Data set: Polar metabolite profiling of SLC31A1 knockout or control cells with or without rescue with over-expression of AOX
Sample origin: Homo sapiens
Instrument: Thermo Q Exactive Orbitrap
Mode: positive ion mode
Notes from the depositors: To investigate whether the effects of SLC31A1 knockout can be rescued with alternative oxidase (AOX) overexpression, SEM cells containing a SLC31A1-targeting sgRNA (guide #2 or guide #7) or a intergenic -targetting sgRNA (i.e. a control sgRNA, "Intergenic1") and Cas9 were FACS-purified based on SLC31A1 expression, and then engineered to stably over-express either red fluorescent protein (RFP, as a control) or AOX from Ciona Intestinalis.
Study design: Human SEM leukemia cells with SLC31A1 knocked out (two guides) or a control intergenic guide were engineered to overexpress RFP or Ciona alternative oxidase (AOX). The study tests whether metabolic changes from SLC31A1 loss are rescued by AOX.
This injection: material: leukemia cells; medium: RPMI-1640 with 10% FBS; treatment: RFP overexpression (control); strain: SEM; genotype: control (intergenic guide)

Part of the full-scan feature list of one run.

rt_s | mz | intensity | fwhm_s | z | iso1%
594 | 325.042 | 5.3e5 | 12 | - | -
594 | 245.113 | 4.1e5 | 13 | 1 | 21
595 | 210.061 | 1.9e6 | 25 | 1 | 7
595 | 74.096 | 1.1e6 | 113 | 1 | 6
595 | 132.066 | 7.0e5 | 178 | - | -
595 | 402.086 | 3.9e5 | 15 | - | -
597 | 608.088 | 2.6e6 | 15 | 1 | 20
597 | 204.086 | 8.8e5 | 15 | 1 | 9
597 | 138.055 | 4.5e5 | 18 | - | -
597 | 191.066 | 4.4e5 | 21 | - | -
598 | 293.097 | 7.9e5 | 33 | - | -
598 | 625.111 | 3.5e5 | 13 | 1 | 19
600 | 233.065 | 4.7e5 | 13 | - | -
600 | 260.076 | 3.6e5 | 32 | - | -
601 | 251.087 | 4.3e5 | 18 | - | -
601 | 322.076 | 3.7e5 | 32 | - | -
603 | 360.112 | 1.2e6 | 24 | 1 | 13
603 | 321.092 | 5.4e5 | 21 | 1 | 14
604 | 278.086 | 6.8e5 | 40 | 1 | 14
604 | 296.097 | 4.8e5 | 33 | 1 | 11
604 | 324.091 | 4.6e5 | 28 | 1 | 16
606 | 231.097 | 6.6e5 | 15 | - | -
606 | 231.011 | 5.8e5 | 14 | - | -
609 | 365.067 | 1.0e6 | 27 | 1 | 10
609 | 249.045 | 5.1e5 | 15 | - | -
619 | 165.087 | 1.2e6 | 24 | - | -
619 | 391.086 | 4.1e5 | 37 | 1 | 16
622 | 324.058 | 3.7e5 | 12 | - | -
624 | 263.124 | 5.5e5 | 12 | 1 | 12
624 | 335.073 | 3.8e5 | 12 | 1 | 9
632 | 347.057 | 5.8e5 | 18 | - | -
633 | 342.102 | 1.1e6 | 20 | 1 | 12
636 | 393.102 | 1.2e6 | 20 | 1 | 15
638 | 249.060 | 5.7e5 | 14 | 1 | 9
639 | 231.011 | 1.1e6 | 15 | 1 | 7
639 | 442.062 | 6.1e5 | 24 | 1 | 15
639 | 275.040 | 4.0e5 | 17 | 1 | 12
641 | 226.056 | 1.0e6 | 18 | 1 | 5
641 | 321.092 | 3.7e5 | 18 | - | -
644 | 210.061 | 2.5e6 | 12 | 1 | 6
